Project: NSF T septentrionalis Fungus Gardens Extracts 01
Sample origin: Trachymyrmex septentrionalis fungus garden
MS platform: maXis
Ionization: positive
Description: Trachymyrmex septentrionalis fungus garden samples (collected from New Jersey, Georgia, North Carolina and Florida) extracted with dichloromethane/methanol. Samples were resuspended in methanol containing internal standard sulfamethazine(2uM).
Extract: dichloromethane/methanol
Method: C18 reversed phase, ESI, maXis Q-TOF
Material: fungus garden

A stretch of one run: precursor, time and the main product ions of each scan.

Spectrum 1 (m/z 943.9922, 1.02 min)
strong (>30%): 943.9962
medium (5-30%): 346.0895 433.4702 442.5130 446.8600 480.4849 492.1433 522.5401 595.0515 602.9553 631.5345 646.5936 684.8740 832.0999

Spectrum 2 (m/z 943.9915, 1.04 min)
strong (>30%): 943.9940
medium (5-30%): 249.1643 386.4750 424.4760 526.6911 537.6409 555.6060 633.7877 652.1459 673.6648 701.1772 703.1870 746.5677 747.9172

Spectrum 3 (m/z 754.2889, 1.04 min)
strong (>30%): 276.1078
medium (5-30%): 186.0764 204.0824 277.1093 479.1914 711.9566
weak (<5%): 294.1143 455.1364 713.9534

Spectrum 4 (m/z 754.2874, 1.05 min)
strong (>30%): 276.1074
medium (5-30%): 186.0764 277.1141 479.1805 711.9654
weak (<5%): 480.1853 712.9553 713.9460

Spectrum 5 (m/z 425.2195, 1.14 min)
strong (>30%): 249.1564
medium (5-30%): 217.1202 250.1622

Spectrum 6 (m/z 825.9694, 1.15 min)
strong (>30%): 825.9598
medium (5-30%): 249.1665 292.8227 474.5383 486.2112 514.0936 515.8940 521.5524 523.5099 527.0013 561.0678 592.0054 822.0175 823.0425

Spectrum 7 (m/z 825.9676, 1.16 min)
strong (>30%): 825.9706
medium (5-30%): 277.1229 295.1532 326.7730 350.0444 377.9098 386.0891 412.0450 433.9709 523.5651 548.2382 595.9675 624.3038 822.0183

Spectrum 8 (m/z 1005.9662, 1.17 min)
strong (>30%): 283.1065 358.0744 378.0919 401.1215 558.3975 564.9775 668.9683 772.1589 817.2444 943.9976 958.0577 970.6523
medium (5-30%): 371.1139 697.8917

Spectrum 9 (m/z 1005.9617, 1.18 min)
strong (>30%): 1005.9580
medium (5-30%): 327.2320 464.1228 571.4680 578.1416 599.6774 615.6456 622.9783 635.5477 641.3734 802.9158 836.2382 861.1855 922.0048

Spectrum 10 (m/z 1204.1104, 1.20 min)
strong (>30%): 943.9856 945.0024
medium (5-30%): 283.1005 284.1035 301.1172 302.1003 555.9056 677.9881 707.4424 726.7164 826.0330 843.2341 891.8756 941.8383

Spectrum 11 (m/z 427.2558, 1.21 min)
strong (>30%): 249.1587
medium (5-30%): 197.1237 199.1115 215.1224 217.1193 218.1230 220.0925 250.1512 277.0363 292.9287 315.1678 335.0868 404.2286 408.0587

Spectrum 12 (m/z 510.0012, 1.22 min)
strong (>30%): 249.1561
medium (5-30%): 250.1699 251.1076 258.0534 289.1479 318.0529 321.2061 337.1084 382.1904 395.9790 424.9989 437.0679 457.0957 465.3123

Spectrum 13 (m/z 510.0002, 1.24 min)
strong (>30%): 249.1554
medium (5-30%): 228.1757 250.1687 267.1299 321.9359 325.1804 329.0574 330.1479 387.2309 395.2006 400.1176 458.2171 467.9904 508.1941

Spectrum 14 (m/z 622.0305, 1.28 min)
strong (>30%): 622.0308
medium (5-30%): 302.1326 323.1327 329.0800 358.9125 394.0765 402.1446 406.8752 413.9701 429.9815 431.0988 510.1354 558.0139 578.9052

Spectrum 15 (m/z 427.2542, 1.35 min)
strong (>30%): 217.1163 249.1630 314.1723 329.1399
medium (5-30%): 178.0561 201.0718 211.0616 211.1420 265.1209 289.0716 349.1735 371.1044 379.1025 401.1203

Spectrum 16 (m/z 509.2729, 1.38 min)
strong (>30%): 249.1576 250.1534
medium (5-30%): 189.0843 209.0598 250.0873 265.1357 311.1277 321.9337 331.2098 335.0905 336.0261 347.0847 348.0143 421.1959

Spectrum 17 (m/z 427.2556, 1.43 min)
strong (>30%): 217.1183 314.1757
medium (5-30%): 214.1222 229.0640 246.1387 247.0478 250.9330 270.1356 295.1948 299.0987 308.1225 315.1806 414.2052 423.0587

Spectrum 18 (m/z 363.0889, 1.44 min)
strong (>30%): 299.0691 335.0919
medium (5-30%): 191.0090 196.9941 219.1073 265.0869 275.1325 308.0816 317.0892 318.0932 319.0880 329.1998 334.0450 336.0978

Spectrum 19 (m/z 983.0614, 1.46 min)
strong (>30%): 922.0117
medium (5-30%): 328.1508 403.9297 432.0812 432.1774 446.5367 482.8995 554.0659 663.9119 673.9180 686.2257 696.7924 923.0118 943.2856

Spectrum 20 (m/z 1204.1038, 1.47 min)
strong (>30%): 283.1059 284.1058 944.0004 944.9917
medium (5-30%): 424.9301 543.9308 645.5732 713.0627 729.8881 765.0037 769.5753 866.2489 946.0120 1005.9564

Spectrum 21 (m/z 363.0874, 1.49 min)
strong (>30%): 299.0705 317.0865 335.0939
medium (5-30%): 250.1220 258.9945 281.0816 289.1025 310.7430 315.0489 333.0474 336.0943 340.0752 344.0838 345.0859

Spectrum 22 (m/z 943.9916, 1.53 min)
strong (>30%): 943.9911
medium (5-30%): 283.1063 347.1949 487.1772 491.3729 536.1885 541.1360 548.0971 569.9378 635.0024 680.9757 717.1440 799.2853
weak (<5%): 554.9610

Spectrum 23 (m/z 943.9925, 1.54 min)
strong (>30%): 943.9922
medium (5-30%): 261.1118 283.1085 423.1487 428.3891 443.1507 466.9278 473.9652 484.8941 516.0573 549.6589 603.1445 650.6308 811.8688

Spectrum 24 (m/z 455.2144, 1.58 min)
strong (>30%): 261.1241
medium (5-30%): 197.1270 213.0876 215.1385 216.1485 217.1369 223.1287 252.0486 262.1239 321.1483 373.1497 419.0036
weak (<5%): 208.0716

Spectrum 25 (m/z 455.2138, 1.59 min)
strong (>30%): 215.1388 261.1222
medium (5-30%): 185.0991 195.0754 197.1305 198.1324 294.1908 306.1484 335.0901 353.7843 358.9568 391.0945 408.2033 414.2247

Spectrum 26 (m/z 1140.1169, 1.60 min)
strong (>30%): 283.1030 943.9861 944.9750
medium (5-30%): 217.1041 296.1006 509.4720 535.5964 592.4682 603.1838 632.8799 707.8510 728.0977 922.0332 945.0616

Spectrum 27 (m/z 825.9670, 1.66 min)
strong (>30%): 825.9669
medium (5-30%): 211.9481 219.1120 452.7707 489.0248 491.7675 503.5265 511.1657 531.1122 568.9232 822.0191
weak (<5%): 387.0605 476.9189 633.0667

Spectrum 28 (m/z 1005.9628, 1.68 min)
strong (>30%): 943.9853 944.0184 1005.9542
medium (5-30%): 185.0392 413.4900 471.1929 536.8530 538.8088 542.8218 724.0814 731.6110 944.1686 973.6105 987.6674

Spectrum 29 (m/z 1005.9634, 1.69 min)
strong (>30%): 943.9917 1005.9639
medium (5-30%): 234.9917 269.0843 384.9948 392.2176 470.9870 480.9365 555.9725 574.7183 655.8881 699.0353 856.0837 860.8801

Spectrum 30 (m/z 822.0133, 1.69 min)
strong (>30%): 822.0144
medium (5-30%): 297.1018 312.3361 326.1067 460.8233 461.0158 527.7512 570.8832 573.9109 574.7918 579.3128 591.0584 636.0331 658.1476

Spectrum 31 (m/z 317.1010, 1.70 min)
strong (>30%): 281.0820 317.1027
medium (5-30%): 209.0113 216.1219 223.0805 260.0594 274.1962 275.0968 283.1822 289.1063 299.0891 299.3306 300.1870 301.1025

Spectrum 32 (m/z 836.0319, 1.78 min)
strong (>30%): 807.9958 836.0383
medium (5-30%): 252.0857 282.0465 355.0713 506.0427 593.8632 607.7144 635.9987 658.8598 675.9720 676.0223 710.3535 733.0569

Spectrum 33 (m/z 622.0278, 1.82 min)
strong (>30%): 622.0261
medium (5-30%): 190.9463 299.0590 318.2245 341.0182 394.9695 413.9886 431.1333 439.0947 464.9777 539.9997 549.1216 597.0559
weak (<5%): 239.0258

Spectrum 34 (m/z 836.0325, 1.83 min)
strong (>30%): 807.9985
medium (5-30%): 215.1357 289.0233 346.1541 492.8341 524.9507 536.0441 543.7849 555.1775 579.1456 640.1446 761.1656 809.0037 836.0340

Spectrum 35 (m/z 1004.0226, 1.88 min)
strong (>30%): 943.9935 944.9959
medium (5-30%): 213.1206 372.4136 390.4085 417.8414 423.9045 480.4794 507.5443 519.5021 642.7452 651.4691 866.7426 923.0543

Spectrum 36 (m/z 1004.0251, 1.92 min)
strong (>30%): 943.9894 944.9689
medium (5-30%): 495.4875 507.4929 608.1305 647.9130 651.7858 654.1067 714.9824 719.0525 731.9464 758.4896 768.4682 922.0256

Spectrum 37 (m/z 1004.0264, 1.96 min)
strong (>30%): 944.0021
medium (5-30%): 380.4092 456.0081 482.1438 484.9256 486.4391 672.9633 678.8849 848.8809 922.0112 944.9730 945.0176 946.0012 957.5072

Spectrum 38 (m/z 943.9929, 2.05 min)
strong (>30%): 944.0011
medium (5-30%): 301.1428 368.9753 424.4811 498.5048 562.6259 567.5010 721.9042 727.8647 735.7197 752.9608 783.7267 820.9263 927.2887

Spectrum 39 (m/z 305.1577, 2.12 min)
strong (>30%): 305.1571
medium (5-30%): 173.0090 225.0725 225.1538 237.1671 261.0374 267.1588
weak (<5%): 250.1215

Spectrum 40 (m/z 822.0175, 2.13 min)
strong (>30%): 822.0167
medium (5-30%): 301.0638 336.0562 398.8812 470.9538 481.2441 501.1549 515.5632 542.0864 542.8073 547.1331 562.1530 716.2083 762.3497

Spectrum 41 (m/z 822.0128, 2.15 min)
strong (>30%): 822.0204
medium (5-30%): 278.0231 321.0658 356.9930 373.1807 393.1309 410.1604 448.0235 532.4158 589.4965 590.2087 654.9502 766.2189 790.2520

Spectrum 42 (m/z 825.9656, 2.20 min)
strong (>30%): 825.9653
medium (5-30%): 198.1208 241.9415 308.0981 513.8160 560.6261 580.0422 609.8806 610.0948 626.5323 675.2528 688.8134 822.0023 823.0090

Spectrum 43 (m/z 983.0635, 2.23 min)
strong (>30%): 922.0012
medium (5-30%): 376.1033 424.9776 437.8094 470.1164 534.2863 609.6009 646.1663 654.8467 724.0524 742.1558 762.2507 923.0132 944.0051

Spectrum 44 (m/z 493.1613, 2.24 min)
strong (>30%): 287.0569 366.0921 394.0891 412.1020 447.1453 466.1688 493.1589
medium (5-30%): 219.1254 268.1371 271.0962 279.0338 290.1078 304.0686 465.1677

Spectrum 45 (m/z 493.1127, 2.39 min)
strong (>30%): 215.0288 301.0710
medium (5-30%): 209.0942 275.0770 279.1387 280.1368 302.0717 319.0923 329.0618 352.6617 371.0772 375.2013 385.1168 440.1170

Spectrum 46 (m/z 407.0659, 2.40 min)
strong (>30%): 215.0285
medium (5-30%): 191.0830 196.1190 216.0271 217.0309 260.0992 290.8550 292.1296 302.0194 303.1314 358.1769 359.2639 379.2236 393.1965

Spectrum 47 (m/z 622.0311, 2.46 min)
strong (>30%): 622.0229
medium (5-30%): 311.0030 319.0931 357.1336 368.9711 372.0568 376.1302 387.6865 416.9811 448.1523 455.9859 477.9899 539.9824 549.0316

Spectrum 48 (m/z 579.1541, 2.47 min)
strong (>30%): 301.0735
medium (5-30%): 185.0946 213.1133 269.1583 300.1060 301.1149 302.0797 314.0934 322.1476 337.9645 403.1563 530.1663 572.3115 573.9897

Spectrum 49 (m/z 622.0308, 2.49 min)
strong (>30%): 622.0281
medium (5-30%): 189.0908 226.1598 302.1331 323.2352 344.1569 351.1984 376.1192 407.2290 456.0010 457.5165 468.2010 532.2779 540.0101

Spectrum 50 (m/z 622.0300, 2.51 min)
strong (>30%): 622.0273
medium (5-30%): 181.1135 315.2005 337.1068 360.6757 396.0791 442.9724 457.1413 489.5270 524.0733 540.0169 541.0018 579.2950 583.9365

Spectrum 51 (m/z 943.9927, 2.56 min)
strong (>30%): 943.9929
medium (5-30%): 262.1379 395.1441 411.1088 424.4719 433.4769 480.4842 489.4827 498.4885 534.1516 713.1550 754.4291 771.0205 902.0233

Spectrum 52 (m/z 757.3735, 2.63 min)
strong (>30%): 411.1914 524.2679 639.3377 670.3318 757.3737
medium (5-30%): 185.0937 437.2367 454.2246 496.2684 573.2856 638.3097 671.3468 711.9484 740.3427

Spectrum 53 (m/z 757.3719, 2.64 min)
strong (>30%): 411.1845 524.2724 573.2849 670.3428 757.3613
medium (5-30%): 340.1855 383.1862 412.1927 437.2407 496.2796 575.3141 638.3229 671.3375 711.9546

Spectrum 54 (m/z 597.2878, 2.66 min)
strong (>30%): 229.1548 241.0900 519.2526
medium (5-30%): 184.1558 228.8280 261.0968 296.0243 369.1334 395.1659 412.2418 428.1136 439.9866 494.3180 502.2067

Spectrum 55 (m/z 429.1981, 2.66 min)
strong (>30%): 197.1285 217.1204
medium (5-30%): 181.0636 197.0455 205.0744 225.1184 243.0990 246.1336 264.0734 265.1336 277.1530 295.1398 368.2295 411.1940

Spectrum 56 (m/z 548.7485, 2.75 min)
strong (>30%): 213.1330 229.1517 241.0798 337.1213 351.1248 369.1384 419.1946 438.1675 483.1870
medium (5-30%): 230.1561 243.1020 258.1118 355.1254 467.1667

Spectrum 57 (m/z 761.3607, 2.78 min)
strong (>30%): 761.3660
medium (5-30%): 212.1406 444.2100 469.1425 552.2209 570.6845 630.8083 648.2924 655.2468 656.2528 673.2625 674.2778 725.3306 743.3492

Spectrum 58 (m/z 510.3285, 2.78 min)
strong (>30%): 199.1433 213.1229
medium (5-30%): 197.1271 200.1442 211.1404 243.1328 284.1169 295.0629 304.1052 319.0505 374.4129 375.1373 382.8853 412.1065

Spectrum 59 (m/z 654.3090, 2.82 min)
strong (>30%): 226.1165 356.1429 373.1713 374.1783
medium (5-30%): 258.1074 276.1141 282.1610 310.1378 357.1445 375.1830 412.2041 442.1753 453.9496 597.1116

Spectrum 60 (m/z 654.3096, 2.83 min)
strong (>30%): 226.1175 373.1703
medium (5-30%): 198.1236 257.0049 258.1108 259.0883 276.1190 356.1472 435.1581 441.1874 442.1658 486.2572 491.5193 527.2186

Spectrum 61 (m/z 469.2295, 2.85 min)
strong (>30%): 229.1557
medium (5-30%): 183.1467 197.1263 212.1313 213.0882 217.0894 230.1609 260.0919 261.0829 292.1295 370.2045 395.1804 413.1320 455.2246

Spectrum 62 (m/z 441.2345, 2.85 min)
strong (>30%): 229.1532
medium (5-30%): 185.1037 211.1475 212.1539 224.1766 230.1523 233.1252 242.0126 248.1004 298.9407 303.1153 317.1624 335.1530 360.1640

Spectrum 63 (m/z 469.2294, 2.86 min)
strong (>30%): 229.1553
medium (5-30%): 183.1494 205.9650 211.1444 241.0778 243.1146 291.0179 292.1327 357.6813 385.1419 399.1789 403.1829 438.1820 466.2482

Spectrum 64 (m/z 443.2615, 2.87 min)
strong (>30%): 229.1550 233.1266
medium (5-30%): 183.1510 197.0463 224.1004 242.1271 246.0971 252.0815 260.0143 265.1353 267.8060 280.1209 295.1310 369.1659

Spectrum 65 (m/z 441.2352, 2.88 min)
strong (>30%): 211.1502 229.1536 233.1261
medium (5-30%): 178.0459 183.1520 196.1151 230.1523 249.0759 264.1107 264.1352 314.1740 352.2729 398.1573 438.2349

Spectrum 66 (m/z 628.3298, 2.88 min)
strong (>30%): 284.1235 415.2191
medium (5-30%): 186.1201 243.1342 256.1266 274.0421 285.1290 300.1536 369.1720 393.1753 401.1955 416.2220 460.7623 586.2728

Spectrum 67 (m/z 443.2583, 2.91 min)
strong (>30%): 197.1280 211.1451 229.1513 230.1549 233.1270 251.1352
medium (5-30%): 198.0973 217.0350 230.1128 264.1349 266.1574 273.2600 301.1805 371.1328

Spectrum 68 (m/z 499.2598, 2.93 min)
strong (>30%): 211.1430 217.1159 474.2094
medium (5-30%): 290.2094 314.1689 346.1412 357.1064 363.1794 369.1946 403.2399 453.1617 453.2028 454.1992 497.2261

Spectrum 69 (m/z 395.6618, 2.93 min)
strong (>30%): 201.0283 229.1585 241.0868 283.0881 311.0221 311.0787 328.0775 339.0164 355.1114 357.1082 366.0940 369.0236 388.1242 389.0868

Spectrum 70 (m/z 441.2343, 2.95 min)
strong (>30%): 229.1543 438.2372 439.2437
medium (5-30%): 197.1278 201.1176 202.0209 213.0955 217.1232 230.1531 231.1171 310.0453 317.0500 339.1318 373.1805

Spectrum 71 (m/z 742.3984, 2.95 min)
strong (>30%): 284.1212 383.1931 397.2087 469.2810 496.2775 595.3417 596.3469 742.3882
medium (5-30%): 256.1222 285.1291 463.2215 468.2776 643.3327 706.7993

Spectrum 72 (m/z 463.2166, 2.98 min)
strong (>30%): 350.1336 463.2173
medium (5-30%): 202.0729 205.0492 211.0623 217.1258 232.1698 243.1249 253.0834 306.1038 310.0085 333.0809 351.1406 369.1799

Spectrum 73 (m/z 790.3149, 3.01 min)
strong (>30%): 457.1264 790.3162
medium (5-30%): 247.1793 388.1255 458.1321 684.2023 690.2250 698.2991 702.2144 716.3113 772.3002 773.3073 788.3218
weak (<5%): 754.2897

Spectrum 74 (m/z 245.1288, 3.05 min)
strong (>30%): 170.0929 172.1131 217.1319 245.1292
medium (5-30%): 168.0782 190.1207 191.0921 199.0975 199.1211 200.1088 200.1289 207.1746 218.1366 223.0370

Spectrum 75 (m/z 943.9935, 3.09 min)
strong (>30%): 943.9959
medium (5-30%): 314.1656 433.4793 445.0840 482.9798 511.2482 587.8921 712.7440 714.9503 789.9996 793.1765 828.2772 854.3127 854.4258

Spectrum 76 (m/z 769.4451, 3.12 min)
strong (>30%): 360.1545 656.3610 769.4388
medium (5-30%): 239.0931 295.0260 295.1321 308.2160 318.8815 332.1554 409.2383 520.1650 559.3098 561.2855 657.3612

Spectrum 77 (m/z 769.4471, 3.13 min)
strong (>30%): 656.3610 657.3669 769.4417
medium (5-30%): 267.1107 301.0887 308.1935 485.1736 522.3282 537.2989 559.3152 633.3742 650.3846 651.3889 658.3657

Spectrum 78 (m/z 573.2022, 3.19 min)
strong (>30%): 283.0758 301.0857 319.0960 329.0801
medium (5-30%): 302.0876 320.1010 321.0995 331.1087 347.0912
weak (<5%): 245.1247 264.1027 284.0807 311.1177

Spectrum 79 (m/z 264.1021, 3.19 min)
strong (>30%): 174.1295 186.0205 199.0577 204.0682 208.9722 217.1326 219.1014 227.1168 228.0736 232.1441 242.1651 245.1264 247.0803 262.1444

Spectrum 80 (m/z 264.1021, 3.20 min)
strong (>30%): 191.0638 199.0632 200.1180 207.0517 217.0732 217.1320 218.1045 223.0885 227.1154 228.0774 228.9067 254.0278 262.0987 264.0999

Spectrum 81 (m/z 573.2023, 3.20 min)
strong (>30%): 283.0778 301.0854 319.0968 347.0925
medium (5-30%): 255.1171 302.0872 313.0995 320.0988 326.1700 327.0635 329.0779 353.6587 389.7193 459.2323

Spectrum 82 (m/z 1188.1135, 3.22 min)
strong (>30%): 267.1113 943.9901 944.9940
medium (5-30%): 562.4807 804.0635 891.2668 913.1478 925.2223 929.4476 1122.9596
weak (<5%): 325.1889 784.2275 786.3122 954.1542

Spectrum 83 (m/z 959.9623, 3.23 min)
strong (>30%): 957.9828
medium (5-30%): 213.0968 398.0782 409.2311 512.2900 545.1572 549.9587 604.5950 605.2991 750.8102 751.9260 765.6364 829.3641 854.1127

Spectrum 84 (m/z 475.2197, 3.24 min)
strong (>30%): 263.1395
medium (5-30%): 234.0714 246.0891 284.0732 305.1434 307.1049 339.0922 370.1815 398.0398 421.2063 424.1963 443.2137 460.1633 467.2453

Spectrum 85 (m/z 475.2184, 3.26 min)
strong (>30%): 263.1404
medium (5-30%): 185.0728 197.0941 213.1360 217.1299 264.1426 266.1065 295.0811 310.0945 319.0544 345.9490 364.0909 426.6845 461.6712

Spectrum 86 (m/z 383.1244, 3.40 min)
strong (>30%): 219.0931 231.0948 273.1033 291.1127 319.1040
medium (5-30%): 192.0672 202.1102 245.1114 260.0898 274.1055 277.0942 301.0983 306.0944 320.1099

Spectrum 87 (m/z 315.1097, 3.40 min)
strong (>30%): 184.0851 258.0888 283.0843
medium (5-30%): 173.0694 184.1137 185.0819 201.0944 212.0829 216.1063 240.0760 244.1031 259.0884 272.1098 315.1089

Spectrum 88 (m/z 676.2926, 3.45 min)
strong (>30%): 341.1076 426.1979 673.3414
medium (5-30%): 223.1370 238.0803 313.1120 331.1743 342.1149 370.1553 371.6670 408.2163 427.2076 483.1252 674.3425

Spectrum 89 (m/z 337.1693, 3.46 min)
strong (>30%): 337.1655
medium (5-30%): 195.0764 198.1320 236.1407 243.0947 264.1391 267.1394 275.2352 284.1319 287.1495 300.1934 315.1628 317.1299 335.2286

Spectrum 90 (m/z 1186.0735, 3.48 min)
strong (>30%): 265.0724 943.9915 944.9955
medium (5-30%): 266.0735 283.0794 415.2246 503.1568 642.9489 796.6854 945.9959
weak (<5%): 572.8434 754.6788 1022.7651 1181.4941

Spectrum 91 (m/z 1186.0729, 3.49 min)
strong (>30%): 265.0699 943.9910
medium (5-30%): 266.0750 944.9966
weak (<5%): 899.3434
